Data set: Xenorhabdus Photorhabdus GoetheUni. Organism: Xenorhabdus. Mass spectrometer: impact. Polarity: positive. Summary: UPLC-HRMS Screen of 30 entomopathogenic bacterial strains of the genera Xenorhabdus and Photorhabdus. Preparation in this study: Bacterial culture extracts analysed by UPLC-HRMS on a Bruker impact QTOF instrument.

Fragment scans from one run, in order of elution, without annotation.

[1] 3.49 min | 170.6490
95.059 [26]; 96.939 [26]
97.074 [100]; 97.957 [25]
98.952 [38]; 99.089 [28]
105.041 [42]; 108.046 [28]
109.102 [41]; 109.985 [32]
111.041 [16]; 114.089 [17]
114.102 [89]; 115.053 [75]
116.054 [34]; 117.070 [41]
118.961 [19]; 121.077 [28]
123.078 [41]; 126.033 [19]
128.031 [29]; 128.048 [56]
128.061 [42]; 128.108 [23]
130.048 [15]; 135.007 [14]
151.084 [24]; 151.120 [22]
152.062 [33]; 154.036 [30]
155.059 [23]; 159.076 [15]
164.953 [21]; 167.990 [43]
168.068 [23]; 169.074 [32]

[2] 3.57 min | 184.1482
95.972 [4]; 97.074 [100]
97.967 [12]; 98.059 [6]
98.072 [4]; 98.095 [2]
99.053 [3]; 99.089 [5]
100.930 [5]; 106.088 [2]
112.110 [3]; 114.101 [96]
115.052 [7]; 115.106 [5]
118.941 [9]; 118.970 [3]
121.076 [2]; 123.079 [2]
125.108 [2]; 126.091 [3]
126.942 [2]; 126.966 [3]
128.938 [3]; 139.096 [12]
140.103 [2]; 155.114 [2]
156.123 [12]; 159.969 [2]

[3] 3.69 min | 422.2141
114.101 [6]; 116.067 [5]
125.983 [5]; 127.147 [35]
149.022 [82]; 150.027 [5]
167.036 [6]; 213.120 [4]
213.161 [6]; 217.117 [10]
228.099 [6]; 241.123 [4]
264.143 [4]; 275.165 [7]
283.169 [7]; 293.171 [8]
307.170 [4]; 328.681 [4]
333.843 [7]; 338.189 [5]
339.097 [4]; 339.121 [5]
356.277 [100]; 357.278 [15]
358.281 [5]; 371.196 [7]
373.722 [4]; 383.398 [7]
403.199 [4]; 414.717 [5]
416.231 [21]; 419.313 [4]
419.805 [4]; 420.223 [7]

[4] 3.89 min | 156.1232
95.022 [13]; 95.056 [19]
97.074 [100]; 98.078 [18]
100.074 [8]; 103.052 [6]
104.048 [9]; 109.075 [15]
111.005 [7]; 113.961 [30]
114.102 [97]; 115.051 [11]
116.974 [10]; 124.966 [7]
125.071 [9]; 125.105 [16]
126.967 [8]; 128.949 [25]
130.042 [3]; 130.064 [16]
133.946 [8]; 143.023 [14]
143.073 [11]; 144.077 [14]
150.974 [13]; 156.124 [12]

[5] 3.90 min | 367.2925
97.074 [22]; 110.070 [3]
114.101 [100]; 115.104 [5]
131.128 [18]; 139.097 [5]
153.102 [3]; 156.123 [21]
194.166 [2]; 195.150 [10]
212.176 [5]; 244.224 [3]
254.202 [3]; 308.244 [12]
325.272 [3]; 350.265 [7]
367.292 [44]

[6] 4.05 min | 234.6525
95.057 [6]; 96.077 [6]
97.074 [75]; 98.004 [7]
105.069 [12]; 110.070 [11]
111.984 [7]; 114.101 [100]
115.105 [12]; 117.068 [7]
118.032 [6]; 120.079 [18]
129.010 [47]; 130.011 [12]
137.069 [7]; 141.012 [8]
141.123 [8]; 144.080 [10]
146.102 [6]; 155.117 [6]
156.126 [9]; 161.106 [7]
166.096 [14]; 167.086 [7]
167.915 [10]; 168.139 [7]
171.058 [6]; 171.095 [6]
173.067 [6]; 183.058 [62]
184.057 [9]; 195.148 [7]
202.206 [7]; 210.172 [39]
211.120 [9]; 224.115 [6]

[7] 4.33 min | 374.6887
101.107 [4]; 102.053 [15]
104.051 [27]; 110.070 [6]
115.084 [4]; 116.069 [4]
118.083 [5]; 120.079 [22]
121.081 [4]; 122.058 [15]
129.101 [23]; 130.085 [23]
136.074 [4]; 139.086 [4]
140.069 [12]; 147.111 [34]
156.076 [3]; 167.081 [87]
168.065 [4]; 168.086 [7]
183.149 [3]; 185.091 [52]
186.096 [4]; 188.075 [3]
195.075 [4]; 215.086 [3]
217.132 [27]; 218.138 [3]
226.154 [13]; 227.137 [5]
233.095 [25]; 244.165 [100]
245.129 [10]; 245.168 [14]
254.197 [4]; 340.132 [3]

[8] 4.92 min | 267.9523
95.083 [19]; 97.099 [4]
107.083 [4]; 109.099 [20]
110.070 [5]; 120.079 [5]
123.115 [11]; 124.074 [8]
129.101 [100]; 130.103 [6]
147.115 [4]; 156.074 [4]
195.146 [4]; 216.135 [5]
235.108 [4]; 245.846 [4]
257.197 [19]; 265.097 [23]
266.099 [5]

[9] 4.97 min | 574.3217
110.071 [4]; 115.084 [3]
116.070 [5]; 120.079 [12]
129.102 [4]; 136.074 [6]
155.083 [4]; 183.149 [74]
184.152 [7]; 197.129 [4]
199.108 [3]; 211.144 [71]
212.145 [6]; 213.088 [5]
217.133 [38]; 218.137 [5]
226.117 [4]; 230.114 [9]
231.119 [4]; 233.148 [9]
244.129 [4]; 245.128 [36]
247.130 [4]; 330.202 [100]
331.205 [14]; 342.181 [13]
344.181 [15]; 345.183 [5]
348.191 [4]; 358.209 [3]
402.186 [3]; 455.267 [10]
456.265 [5]; 462.231 [10]
477.270 [9]; 574.322 [35]

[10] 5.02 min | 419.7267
133.059 [6]; 155.080 [13]
183.149 [12]; 213.087 [10]
217.133 [12]; 230.113 [100]
231.116 [10]; 240.170 [4]
245.128 [10]; 246.131 [2]
252.134 [9]; 337.223 [26]
338.227 [5]; 365.218 [24]
366.221 [5]; 399.202 [10]
400.206 [2]

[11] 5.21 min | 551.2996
200.139 [13]; 215.140 [5]
228.133 [7]; 229.154 [9]
325.186 [5]; 326.207 [100]
327.211 [17]; 360.191 [4]
437.737 [9]; 438.238 [4]
551.301 [3]

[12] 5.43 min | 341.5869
97.100 [2]; 110.070 [5]
116.069 [100]; 117.072 [4]
120.079 [2]; 130.048 [2]
132.102 [3]; 138.064 [3]
142.085 [3]; 166.062 [8]
171.149 [4]; 183.148 [5]
185.129 [7]; 211.108 [3]
211.144 [4]; 217.149 [6]
223.155 [9]; 229.154 [8]
231.146 [2]; 234.122 [4]
244.130 [2]; 249.100 [4]
251.150 [34]; 252.154 [3]
261.133 [5]; 274.193 [2]
279.144 [3]; 336.913 [2]
339.318 [2]
